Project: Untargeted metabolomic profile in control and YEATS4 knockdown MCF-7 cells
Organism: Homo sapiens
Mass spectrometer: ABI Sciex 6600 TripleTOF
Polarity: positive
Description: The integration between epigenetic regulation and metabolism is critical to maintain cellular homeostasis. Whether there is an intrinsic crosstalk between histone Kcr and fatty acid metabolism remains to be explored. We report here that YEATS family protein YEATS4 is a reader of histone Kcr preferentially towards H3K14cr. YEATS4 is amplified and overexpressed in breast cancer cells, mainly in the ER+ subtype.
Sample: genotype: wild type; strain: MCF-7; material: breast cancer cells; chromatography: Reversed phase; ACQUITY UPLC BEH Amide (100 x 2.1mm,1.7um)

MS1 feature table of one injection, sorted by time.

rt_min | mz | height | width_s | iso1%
7.62 | 962.438 | 2.0e3 | 3 | 70
7.62 | 306.090 | 1.8e3 | 9 | -
7.62 | 816.188 | 1.7e3 | 15 | -
7.62 | 301.166 | 1.7e3 | 4 | -
7.62 | 726.188 | 1.7e3 | 3 | -
7.62 | 261.265 | 1.4e3 | 11 | -
7.63 | 531.158 | 1.0e4 | 19 | 29
7.63 | 104.109 | 9.8e3 | 16 | -
7.63 | 339.123 | 3.4e3 | 4 | -
7.63 | 364.714 | 2.1e3 | 8 | -
7.63 | 469.175 | 1.9e3 | 5 | -
7.63 | 794.205 | 1.7e3 | 3 | -
7.63 | 449.104 | 1.3e3 | 5 | -
7.63 | 771.172 | 1.3e3 | 3 | -
7.63 | 553.141 | 1.3e3 | 4 | -
7.64 | 429.059 | 6.5e3 | 8 | -
7.64 | 203.053 | 3.3e3 | 9 | -
7.64 | 364.721 | 3.1e3 | 10 | -
7.64 | 87.103 | 3.0e3 | 7 | -
7.64 | 306.084 | 2.0e3 | 4 | -
7.64 | 847.220 | 1.6e3 | 14 | -
7.65 | 610.320 | 3.1e3 | 2 | 61
7.65 | 353.139 | 3.0e3 | 16 | -
7.65 | 243.083 | 1.7e3 | 8 | -
7.65 | 572.211 | 1.7e3 | 12 | -
7.65 | 294.590 | 1.4e3 | 5 | -
7.65 | 463.163 | 1.4e3 | 4 | -
7.66 | 550.224 | 1.2e4 | 11 | 34
7.66 | 326.027 | 1.8e3 | 11 | -
7.66 | 589.099 | 1.4e3 | 6 | -
7.67 | 146.986 | 6.1e3 | 13 | -
7.67 | 320.010 | 4.1e3 | 14 | -
7.67 | 487.118 | 2.7e3 | 12 | -
7.67 | 592.185 | 2.5e3 | 8 | -
7.67 | 503.077 | 1.6e3 | 8 | -
7.67 | 785.133 | 1.4e3 | 2 | -
7.67 | 789.211 | 1.3e3 | 4 | -
7.67 | 198.097 | 1.3e3 | 6 | -
7.67 | 294.595 | 1.3e3 | 4 | -
7.68 | 266.075 | 4.3e3 | 4 | -
7.68 | 370.164 | 3.1e3 | 12 | -
7.68 | 449.108 | 2.1e3 | 8 | -
7.68 | 329.015 | 2.1e3 | 5 | -
7.68 | 547.151 | 2.0e3 | 2 | -
7.68 | 417.993 | 1.7e3 | 14 | -
7.68 | 915.829 | 1.7e3 | 3 | -
7.68 | 386.722 | 1.7e3 | 4 | -
7.68 | 280.108 | 1.4e3 | 11 | -
7.68 | 441.196 | 1.4e3 | 6 | -
7.68 | 676.368 | 1.4e3 | 4 | -
7.68 | 768.156 | 1.3e3 | 10 | -
7.69 | 282.052 | 7.2e3 | 16 | -
7.69 | 748.329 | 3.4e3 | 2 | -
7.69 | 811.439 | 3.2e3 | 4 | -
7.69 | 371.331 | 2.7e3 | 14 | -
7.69 | 676.536 | 2.4e3 | 4 | -
7.69 | 555.181 | 2.1e3 | 11 | -
7.70 | 607.191 | 6.8e3 | 2 | -
7.70 | 811.641 | 4.5e3 | 4 | -
7.70 | 629.175 | 4.4e3 | 2 | -
7.70 | 811.842 | 3.8e3 | 2 | -
7.70 | 207.066 | 3.7e3 | 22 | -
7.70 | 71.075 | 3.7e3 | 14 | -
7.70 | 400.167 | 1.6e3 | 7 | -
7.70 | 794.195 | 1.4e3 | 7 | -
7.70 | 466.011 | 1.4e3 | 11 | -
7.70 | 399.365 | 1.2e3 | 7 | -
7.71 | 438.727 | 1.1e4 | 2 | -
7.71 | 261.047 | 4.8e3 | 5 | -
7.71 | 446.104 | 4.5e3 | 4 | -
7.71 | 187.087 | 3.4e3 | 21 | -
7.71 | 876.444 | 3.4e3 | 3 | 46
7.71 | 536.189 | 2.7e3 | 11 | -
7.71 | 1076.059 | 2.2e3 | 3 | -
7.71 | 601.067 | 1.7e3 | 7 | -
7.71 | 855.105 | 1.2e3 | 8 | -
7.72 | 1074.547 | 7.5e3 | 2 | 68
7.72 | 284.043 | 2.6e3 | 19 | -
7.72 | 451.160 | 2.4e3 | 15 | 38
7.72 | 509.099 | 1.9e3 | 13 | -
7.72 | 338.091 | 1.8e3 | 6 | -
7.72 | 325.054 | 1.7e3 | 17 | -
7.72 | 518.148 | 1.7e3 | 11 | -
7.72 | 84.046 | 1.6e3 | 6 | -
7.72 | 167.071 | 1.6e3 | 12 | -
7.72 | 708.294 | 1.6e3 | 4 | -
7.72 | 302.177 | 1.2e3 | 2 | -
7.73 | 429.055 | 6.6e3 | 24 | 33
7.73 | 633.116 | 2.0e3 | 9 | -
7.73 | 602.366 | 1.9e3 | 14 | -
7.73 | 793.155 | 1.8e3 | 7 | -
7.73 | 591.130 | 1.6e3 | 11 | -
7.73 | 243.079 | 1.5e3 | 4 | -
7.73 | 245.069 | 1.5e3 | 10 | -
7.75 | 450.036 | 4.7e3 | 18 | -
7.75 | 406.158 | 3.4e3 | 2 | -
7.75 | 666.152 | 2.4e3 | 7 | -
7.75 | 840.949 | 2.1e3 | 3 | -
7.75 | 973.255 | 1.5e3 | 10 | -
7.75 | 730.275 | 1.5e3 | 7 | -
